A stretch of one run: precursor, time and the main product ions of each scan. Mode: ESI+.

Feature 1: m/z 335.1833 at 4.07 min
peaks = {335.182: 100, 333.203: 6, 333.167: 5, 233.038: 4, 217.040: 4, 199.146: 4, 166.088: 4, 149.134: 6, 123.079: 4, 107.086: 5}

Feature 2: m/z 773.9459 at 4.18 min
peaks = {516.298: 11, 499.291: 9, 498.288: 34, 482.279: 9, 481.280: 30, 480.277: 100, 464.268: 8, 463.270: 29, 462.266: 96, 337.252: 22}

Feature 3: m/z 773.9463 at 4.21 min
peaks = {516.300: 9, 499.290: 8, 498.288: 28, 482.280: 8, 481.280: 28, 480.277: 100, 464.267: 7, 463.271: 25, 462.267: 95, 337.252: 23}

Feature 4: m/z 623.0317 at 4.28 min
peaks = {623.031: 100, 558.017: 30, 541.008: 11, 540.007: 96, 477.990: 34, 475.993: 19, 455.988: 17, 415.973: 12, 413.977: 11, 393.969: 17}

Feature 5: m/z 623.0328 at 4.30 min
peaks = {623.031: 100, 558.015: 31, 541.009: 10, 540.005: 97, 477.990: 36, 475.993: 19, 455.987: 18, 415.971: 12, 413.977: 13, 393.971: 17}

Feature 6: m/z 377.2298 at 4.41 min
peaks = {377.227: 100, 375.212: 37, 319.183: 12, 267.158: 11, 243.068: 6, 207.105: 10, 205.080: 12, 193.117: 25, 149.093: 7, 107.086: 12}

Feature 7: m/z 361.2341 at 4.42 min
peaks = {361.235: 100, 359.200: 13, 301.173: 10, 215.038: 10, 211.058: 31, 205.049: 9, 179.102: 9, 131.086: 10, 109.100: 11, 109.065: 12}

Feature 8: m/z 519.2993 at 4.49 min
peaks = {483.277: 5, 404.323: 17, 403.320: 63, 386.313: 26, 385.309: 100, 368.303: 8, 367.298: 31, 271.206: 5, 253.195: 15, 209.048: 6}

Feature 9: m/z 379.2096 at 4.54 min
peaks = {377.230: 100, 320.191: 14, 319.188: 68, 317.172: 9, 209.111: 9, 207.098: 15, 193.118: 15, 193.048: 28, 161.094: 10, 107.086: 8}

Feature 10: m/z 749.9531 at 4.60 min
peaks = {556.255: 11, 522.277: 7, 482.293: 12, 465.288: 33, 464.281: 100, 423.263: 8, 421.246: 8, 394.225: 7, 393.223: 21, 379.242: 13}

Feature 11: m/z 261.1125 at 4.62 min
peaks = {201.052: 7, 190.058: 21, 189.054: 100, 161.058: 6, 159.043: 7, 132.054: 9, 131.049: 66, 121.101: 5, 105.070: 7, 103.055: 10}

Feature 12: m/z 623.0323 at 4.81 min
peaks = {623.031: 100, 558.016: 29, 541.010: 10, 540.007: 91, 477.990: 36, 475.993: 19, 455.987: 14, 415.972: 12, 413.978: 10, 393.970: 18}

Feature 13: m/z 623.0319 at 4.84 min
peaks = {623.032: 100, 558.017: 30, 541.009: 11, 540.006: 96, 477.988: 36, 475.993: 19, 455.987: 17, 415.973: 12, 413.977: 13, 393.971: 17}

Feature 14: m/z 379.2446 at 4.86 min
peaks = {379.245: 100, 377.228: 16, 321.204: 7, 319.189: 1, 317.173: 1, 209.114: 4, 209.077: 2, 207.098: 7, 193.120: 2, 135.117: 1}

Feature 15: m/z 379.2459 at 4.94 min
peaks = {379.244: 60, 377.230: 100, 319.186: 5, 225.109: 19, 211.102: 5, 209.113: 8, 207.101: 35, 193.118: 8, 149.097: 6, 135.117: 6}

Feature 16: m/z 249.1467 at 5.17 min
peaks = {166.058: 4, 165.055: 47, 152.042: 11, 151.039: 100, 147.044: 21, 123.043: 10, 121.065: 10, 103.055: 6}

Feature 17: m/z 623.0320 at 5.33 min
peaks = {623.032: 92, 558.018: 35, 540.006: 100, 477.989: 35, 475.992: 23, 455.988: 16, 415.972: 12, 413.977: 13, 393.971: 21, 331.954: 11}

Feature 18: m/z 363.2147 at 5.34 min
peaks = {361.234: 100, 305.213: 6, 303.189: 14, 191.104: 7, 165.091: 5, 155.084: 5, 131.087: 5, 121.064: 5, 107.088: 5, 105.072: 9}

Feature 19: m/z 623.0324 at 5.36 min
peaks = {623.031: 100, 558.017: 31, 541.010: 12, 540.006: 99, 477.989: 37, 475.993: 23, 455.987: 20, 415.972: 13, 413.976: 15, 393.970: 19}

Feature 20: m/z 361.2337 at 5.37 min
peaks = {361.235: 100, 359.221: 75, 359.112: 22, 344.082: 13, 343.076: 7, 315.088: 8, 303.194: 9, 221.048: 6, 135.118: 7, 105.069: 6}

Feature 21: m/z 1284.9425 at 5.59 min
peaks = {846.614: 8, 845.612: 13, 441.340: 6, 440.336: 22, 423.311: 15, 406.303: 6, 405.301: 22, 388.293: 24, 387.289: 100, 369.280: 5}

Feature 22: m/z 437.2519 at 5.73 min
peaks = {437.246: 22, 435.267: 14, 435.232: 14, 378.233: 29, 377.229: 100, 375.253: 11, 225.108: 35, 177.091: 10, 157.103: 10, 107.083: 13}

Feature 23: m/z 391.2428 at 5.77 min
peaks = {391.248: 100, 389.226: 11, 331.191: 20, 225.108: 16, 208.106: 12, 207.134: 27, 207.098: 46, 204.038: 10, 203.035: 48, 149.020: 11}

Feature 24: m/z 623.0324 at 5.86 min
peaks = {623.032: 97, 558.017: 30, 541.008: 11, 540.006: 100, 477.989: 38, 475.993: 19, 455.989: 19, 415.972: 15, 413.976: 14, 393.971: 18}

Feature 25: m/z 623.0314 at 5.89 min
peaks = {623.032: 100, 558.017: 33, 541.008: 13, 540.006: 98, 477.990: 40, 475.994: 23, 455.989: 20, 415.973: 13, 413.975: 13, 393.971: 20}

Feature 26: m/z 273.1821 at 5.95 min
peaks = {273.182: 100, 245.939: 6, 195.079: 6, 191.087: 6, 131.089: 5, 124.085: 5, 121.101: 10, 119.086: 11, 105.070: 14}

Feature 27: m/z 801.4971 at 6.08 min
peaks = {801.497: 100, 278.219: 1, 234.192: 1, 233.188: 1}

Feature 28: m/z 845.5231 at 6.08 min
peaks = {845.523: 100, 841.586: 1, 491.283: 1, 361.236: 1, 277.220: 1, 234.190: 1, 233.189: 1, 177.111: 1, 133.086: 1}

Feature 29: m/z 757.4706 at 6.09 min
peaks = {757.470: 100, 184.074: 1}

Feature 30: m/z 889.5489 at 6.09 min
peaks = {889.550: 100, 555.326: 2, 537.291: 1, 497.279: 1, 455.262: 2, 361.234: 4, 278.222: 2, 233.190: 3, 129.093: 2, 107.086: 2}

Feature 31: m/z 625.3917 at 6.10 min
peaks = {625.391: 100, 623.032: 5, 622.029: 16, 558.018: 1, 541.009: 1, 540.008: 2, 477.986: 1, 393.970: 1}

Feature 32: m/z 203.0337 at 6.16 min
peaks = {203.035: 51, 161.095: 7, 147.045: 100, 145.102: 13, 132.057: 9, 131.048: 22, 121.067: 11, 119.084: 11, 119.048: 20, 95.087: 7}

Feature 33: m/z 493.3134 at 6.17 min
peaks = {493.315: 100, 491.272: 12, 291.154: 5, 203.072: 6, 191.142: 6, 161.092: 6, 150.097: 6, 149.095: 10, 135.116: 5, 134.109: 5}

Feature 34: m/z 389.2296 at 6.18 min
peaks = {389.230: 100, 387.253: 8, 387.207: 6, 358.222: 5, 235.130: 5, 223.092: 7, 221.122: 8, 219.028: 7, 161.132: 7, 137.098: 7}

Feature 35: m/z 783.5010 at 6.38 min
peaks = {405.257: 7, 404.251: 24, 403.246: 100, 401.230: 5, 375.252: 6, 344.228: 12, 343.223: 69, 341.209: 7, 184.074: 38, 175.111: 6}

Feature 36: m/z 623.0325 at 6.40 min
peaks = {623.032: 97, 558.018: 35, 541.014: 12, 540.006: 100, 477.990: 40, 475.995: 21, 455.988: 19, 415.973: 17, 413.978: 15, 393.971: 26}

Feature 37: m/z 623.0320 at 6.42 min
peaks = {623.033: 90, 558.015: 35, 540.006: 100, 477.990: 42, 475.993: 22, 455.986: 19, 415.972: 16, 413.976: 13, 393.969: 24, 331.953: 12}

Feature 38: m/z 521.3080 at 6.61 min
peaks = {521.309: 100, 519.369: 3, 519.322: 3, 449.167: 5, 225.111: 2, 203.035: 2, 184.074: 5, 109.102: 3, 107.087: 2, 105.070: 4}

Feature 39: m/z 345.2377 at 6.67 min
peaks = {345.238: 100, 343.221: 14, 240.233: 5, 233.051: 4, 195.060: 4, 193.121: 12, 193.047: 6, 159.113: 5, 135.114: 9, 107.094: 6}

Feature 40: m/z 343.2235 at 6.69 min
peaks = {343.227: 100, 341.204: 34, 245.098: 17, 207.098: 26, 193.123: 25, 159.114: 20, 155.086: 16, 147.084: 19, 137.133: 19, 95.087: 30}

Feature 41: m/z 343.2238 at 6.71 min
peaks = {343.225: 100, 341.199: 25, 225.090: 17, 209.130: 16, 193.119: 19, 185.128: 17, 184.072: 19, 156.096: 16, 121.099: 16, 107.050: 16}

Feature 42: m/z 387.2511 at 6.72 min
peaks = {387.253: 77, 385.186: 29, 328.231: 33, 327.226: 100, 193.124: 25, 161.128: 37, 153.124: 25, 133.061: 34, 113.058: 28, 109.103: 31}

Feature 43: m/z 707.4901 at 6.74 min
peaks = {707.489: 100, 705.456: 1, 705.393: 1, 704.395: 1, 184.073: 1, 177.124: 1, 171.122: 1, 153.130: 1, 135.089: 1, 133.091: 1}

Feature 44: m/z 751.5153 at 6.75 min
peaks = {751.513: 100, 749.422: 3, 693.391: 3, 263.091: 3, 221.153: 3, 209.114: 3, 151.112: 3, 149.098: 3, 147.117: 4, 147.080: 4}

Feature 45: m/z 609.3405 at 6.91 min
peaks = {609.339: 100, 607.370: 9, 607.331: 9, 551.338: 9, 550.332: 5, 413.158: 5, 257.150: 5, 167.109: 5, 135.117: 11, 121.102: 4}

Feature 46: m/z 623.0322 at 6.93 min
peaks = {623.032: 90, 558.016: 32, 541.007: 14, 540.006: 100, 477.989: 37, 475.994: 22, 455.988: 19, 413.977: 17, 393.971: 23, 331.954: 14}

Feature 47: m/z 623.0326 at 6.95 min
peaks = {623.032: 100, 558.018: 36, 541.008: 14, 540.006: 96, 477.989: 37, 475.994: 24, 455.988: 20, 415.972: 17, 413.976: 14, 393.973: 21}

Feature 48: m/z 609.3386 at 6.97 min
peaks = {609.340: 100, 607.368: 13, 547.400: 12, 393.266: 9, 184.075: 10, 147.118: 10, 143.105: 9, 143.089: 8, 135.117: 13, 133.103: 12}

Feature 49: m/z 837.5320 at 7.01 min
peaks = {837.533: 100, 835.501: 2, 777.512: 3, 466.310: 2, 345.253: 2, 195.135: 3, 184.074: 5, 165.097: 2, 153.125: 2, 135.118: 3}

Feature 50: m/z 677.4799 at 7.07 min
peaks = {677.479: 100, 675.484: 4, 675.409: 4, 674.392: 3, 491.314: 3, 383.291: 3, 245.160: 5, 211.131: 3, 199.146: 4, 151.114: 4}

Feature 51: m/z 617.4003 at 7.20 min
peaks = {617.398: 100, 615.382: 36, 558.397: 19, 558.025: 20, 557.396: 26, 540.015: 84, 477.994: 30, 455.989: 26, 393.966: 36, 175.097: 19}

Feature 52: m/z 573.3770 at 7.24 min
peaks = {573.376: 100, 571.385: 15, 516.382: 6, 513.350: 33, 511.337: 16, 359.221: 7, 192.108: 7, 191.104: 7, 179.110: 7, 125.094: 6}

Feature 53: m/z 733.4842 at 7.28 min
peaks = {733.489: 53, 731.470: 7, 233.151: 4, 184.073: 100}

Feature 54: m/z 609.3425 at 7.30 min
peaks = {609.341: 100, 607.384: 4, 607.349: 3, 551.342: 3, 393.236: 3, 193.125: 4, 177.092: 3, 168.115: 3, 133.099: 3, 119.085: 3}

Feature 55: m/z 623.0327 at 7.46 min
peaks = {623.033: 99, 558.018: 33, 541.013: 12, 540.006: 100, 477.991: 35, 475.995: 22, 455.988: 19, 415.972: 14, 413.976: 16, 393.971: 21}

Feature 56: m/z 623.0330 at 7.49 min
peaks = {623.033: 91, 558.018: 33, 540.006: 100, 477.989: 42, 475.993: 23, 455.986: 19, 415.970: 14, 413.978: 13, 393.970: 23, 331.955: 13}

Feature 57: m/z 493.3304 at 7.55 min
peaks = {493.327: 100, 491.316: 71, 490.304: 14, 275.162: 22, 271.128: 41, 218.160: 17, 217.154: 10, 193.126: 8, 135.117: 12, 121.067: 8}

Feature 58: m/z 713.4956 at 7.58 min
peaks = {713.496: 100, 711.471: 9, 655.437: 2, 543.383: 2, 542.353: 9, 541.349: 36, 375.209: 2, 215.144: 2, 153.124: 2, 135.118: 2}

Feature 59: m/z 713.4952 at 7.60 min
peaks = {713.496: 100, 711.474: 14, 711.426: 11, 710.449: 6, 542.354: 12, 541.354: 30, 389.178: 6, 375.156: 5, 149.102: 5, 135.115: 7}

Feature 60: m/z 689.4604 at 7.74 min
peaks = {689.460: 100, 687.450: 7, 687.372: 3, 627.416: 3, 317.218: 3, 231.137: 3, 187.108: 3, 177.052: 3, 153.128: 12, 135.116: 3}

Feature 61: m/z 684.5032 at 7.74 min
peaks = {684.495: 11, 682.480: 4, 681.431: 5, 623.400: 4, 154.132: 15, 153.127: 100, 135.117: 13, 109.101: 4}

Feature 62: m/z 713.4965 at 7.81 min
peaks = {713.497: 100, 711.496: 3, 711.444: 5, 543.344: 2, 542.349: 4, 541.353: 14, 509.320: 5, 345.203: 2, 293.140: 2, 153.089: 2}

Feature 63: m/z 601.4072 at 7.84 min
peaks = {601.407: 100, 599.434: 7, 599.387: 3, 540.336: 3, 539.327: 4, 479.375: 4, 475.992: 3, 347.217: 3, 119.080: 4, 109.104: 4}

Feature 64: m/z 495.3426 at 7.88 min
peaks = {495.339: 75, 493.330: 54, 467.355: 6, 276.165: 10, 275.162: 100, 259.161: 7, 217.159: 6, 212.238: 8, 200.154: 6, 105.073: 7}

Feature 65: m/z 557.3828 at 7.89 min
peaks = {557.380: 100, 555.413: 2, 555.365: 4, 501.357: 2, 498.365: 3, 497.358: 4, 495.343: 3, 359.220: 3, 192.113: 2, 135.116: 2}

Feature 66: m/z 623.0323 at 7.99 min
peaks = {623.033: 93, 558.019: 31, 540.007: 100, 477.991: 38, 475.996: 20, 455.988: 18, 415.973: 16, 413.977: 16, 393.972: 25, 331.954: 12}

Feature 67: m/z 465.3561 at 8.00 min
peaks = {465.354: 100, 463.342: 6, 231.133: 8, 223.068: 4, 215.137: 4, 210.119: 4, 205.167: 6, 201.170: 4, 187.148: 8, 161.135: 8}

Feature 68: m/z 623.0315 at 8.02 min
peaks = {623.032: 100, 558.015: 30, 541.010: 12, 540.006: 89, 477.990: 36, 475.992: 22, 455.988: 16, 415.973: 12, 413.977: 13, 393.969: 18}

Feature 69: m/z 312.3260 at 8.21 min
peaks = {312.326: 100, 270.094: 3, 249.877: 3, 228.234: 3, 214.210: 3, 172.175: 3, 115.095: 3, 95.085: 3}

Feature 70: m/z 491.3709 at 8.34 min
peaks = {491.372: 28, 433.353: 6, 432.352: 20, 431.350: 100, 377.183: 6, 275.166: 13, 265.060: 8, 243.137: 16, 109.102: 8, 105.069: 9}

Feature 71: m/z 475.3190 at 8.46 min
peaks = {475.324: 17, 473.403: 8, 472.376: 5, 275.153: 6, 272.132: 10, 271.132: 100, 259.165: 10, 251.046: 10, 212.126: 5, 159.122: 5}

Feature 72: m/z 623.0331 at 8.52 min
peaks = {623.032: 100, 558.016: 34, 541.008: 11, 540.006: 97, 477.990: 38, 475.994: 23, 455.988: 19, 415.973: 12, 413.977: 16, 393.971: 23}

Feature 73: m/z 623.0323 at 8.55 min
peaks = {623.032: 100, 558.017: 29, 540.007: 95, 477.990: 38, 475.993: 23, 455.989: 19, 415.972: 14, 413.976: 16, 393.971: 22, 331.954: 11}

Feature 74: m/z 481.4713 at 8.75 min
peaks = {299.301: 12, 283.281: 32, 282.280: 91, 275.161: 18, 254.254: 14, 247.169: 11, 227.222: 11, 226.216: 100, 225.232: 21, 219.175: 11}

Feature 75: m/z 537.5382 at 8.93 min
peaks = {535.438: 5, 434.237: 4, 363.169: 6, 299.307: 8, 283.279: 12, 282.278: 100, 281.296: 13, 181.055: 4, 151.148: 4, 110.107: 5}

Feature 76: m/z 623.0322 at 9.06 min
peaks = {623.033: 100, 558.017: 32, 541.009: 12, 540.007: 98, 477.990: 37, 475.995: 19, 455.989: 17, 415.972: 11, 413.976: 12, 393.970: 18}

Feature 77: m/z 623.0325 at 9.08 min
peaks = {623.033: 96, 558.017: 34, 541.008: 11, 540.007: 100, 477.989: 39, 475.995: 24, 455.988: 20, 415.973: 15, 413.977: 14, 393.971: 23}

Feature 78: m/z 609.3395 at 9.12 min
peaks = {609.339: 100, 607.497: 4, 607.390: 6, 369.274: 4, 325.319: 4, 310.317: 4, 282.276: 4, 209.156: 4, 175.025: 4, 143.106: 6}

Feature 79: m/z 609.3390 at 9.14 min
peaks = {609.341: 100, 328.347: 6, 311.308: 9, 310.316: 12, 307.310: 6, 280.260: 8, 203.145: 5, 109.104: 7, 95.088: 5}

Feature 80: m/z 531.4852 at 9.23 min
peaks = {531.485: 100, 197.083: 4}

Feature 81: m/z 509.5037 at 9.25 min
peaks = {310.312: 40, 299.305: 10, 283.281: 16, 282.279: 86, 281.294: 12, 255.253: 10, 254.247: 100, 227.219: 11, 226.218: 30, 225.235: 18}

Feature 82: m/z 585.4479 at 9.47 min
peaks = {585.448: 100, 583.485: 12, 583.410: 7, 569.435: 6, 558.018: 16, 530.384: 7, 325.306: 7, 282.282: 8, 183.121: 7, 165.089: 17}

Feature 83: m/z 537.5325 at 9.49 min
peaks = {309.110: 6, 299.305: 25, 283.282: 39, 282.279: 100, 281.296: 16}

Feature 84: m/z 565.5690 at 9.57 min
peaks = {327.333: 19, 311.314: 18, 310.312: 74, 309.327: 18, 299.305: 26, 283.276: 15, 282.281: 100, 281.297: 22, 237.110: 29, 209.116: 68}

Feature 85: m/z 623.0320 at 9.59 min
peaks = {623.032: 100, 558.017: 33, 541.008: 11, 540.006: 98, 477.989: 39, 475.994: 25, 455.987: 17, 415.973: 13, 413.977: 14, 393.972: 21}

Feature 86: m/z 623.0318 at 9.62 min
peaks = {623.032: 92, 558.018: 35, 540.006: 100, 477.989: 36, 475.994: 22, 455.987: 20, 415.972: 15, 413.976: 14, 393.972: 21, 331.954: 11}

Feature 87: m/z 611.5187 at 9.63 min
peaks = {611.522: 100, 609.517: 7, 609.341: 17, 531.394: 6, 479.335: 6, 411.360: 12, 325.294: 5, 309.337: 6, 308.296: 9, 149.136: 5}

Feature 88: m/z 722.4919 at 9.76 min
peaks = {685.436: 47, 664.455: 17, 663.455: 48, 608.394: 34, 607.391: 84, 552.331: 33, 551.328: 100, 496.269: 26, 495.266: 93, 439.202: 18}

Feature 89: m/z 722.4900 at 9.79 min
peaks = {685.436: 34, 664.457: 17, 663.452: 42, 608.394: 31, 607.391: 79, 552.331: 37, 551.328: 100, 496.269: 28, 495.265: 94, 439.203: 17}

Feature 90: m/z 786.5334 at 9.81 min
peaks = {663.455: 20, 608.387: 11, 607.390: 24, 552.332: 14, 551.330: 36, 496.268: 10, 495.260: 31, 184.073: 47, 125.081: 26, 124.087: 100}

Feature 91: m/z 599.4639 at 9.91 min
peaks = {599.462: 100, 597.601: 3, 558.014: 3, 413.369: 3, 258.957: 3, 225.052: 3, 147.111: 3}

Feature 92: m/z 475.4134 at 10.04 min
peaks = {307.114: 4, 251.051: 7, 163.112: 40, 150.068: 4, 149.059: 42, 147.080: 12, 122.069: 6, 121.065: 10, 115.967: 6, 107.050: 100}

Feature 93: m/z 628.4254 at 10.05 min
peaks = {605.411: 18, 588.406: 32, 587.391: 21, 574.374: 28, 573.376: 38, 572.372: 100, 571.359: 24, 531.314: 19, 530.325: 37, 529.320: 16}

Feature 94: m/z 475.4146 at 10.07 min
peaks = {205.120: 7, 163.112: 41, 150.064: 5, 149.060: 36, 121.065: 7, 107.050: 100}

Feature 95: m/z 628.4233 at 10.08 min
peaks = {625.532: 17, 605.412: 16, 588.404: 24, 587.404: 19, 574.373: 49, 573.372: 28, 572.374: 100, 571.363: 18, 530.325: 22, 311.082: 17}

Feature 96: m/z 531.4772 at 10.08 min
peaks = {515.451: 10, 219.172: 9, 205.118: 8, 203.144: 15, 189.086: 7, 163.113: 36, 149.060: 62, 147.079: 9, 108.054: 11, 107.050: 100}

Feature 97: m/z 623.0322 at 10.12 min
peaks = {623.032: 99, 558.017: 32, 541.006: 12, 540.006: 100, 477.990: 37, 475.994: 18, 455.988: 18, 415.973: 18, 413.978: 16, 393.971: 21}

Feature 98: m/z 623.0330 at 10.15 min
peaks = {623.031: 100, 558.017: 29, 540.006: 93, 477.991: 36, 475.994: 21, 455.987: 17, 415.974: 14, 413.975: 13, 393.972: 21, 331.955: 15}

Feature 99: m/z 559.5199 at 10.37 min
peaks = {557.426: 100, 502.319: 68, 496.989: 66, 447.261: 62, 313.032: 58, 253.088: 61, 193.099: 64, 181.085: 65, 118.977: 90, 113.132: 57}

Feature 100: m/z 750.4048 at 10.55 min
peaks = {713.390: 5, 712.378: 14, 711.382: 58, 710.383: 49, 709.379: 100}

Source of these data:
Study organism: Chordata
Acquired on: maXis
Health: no disease reported
Animal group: amphibian
Extract: methanol (100%)
Method: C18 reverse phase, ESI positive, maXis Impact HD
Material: feces (bile acid extract)
Title: TEST Bile Acids
Tags: Bile Acids
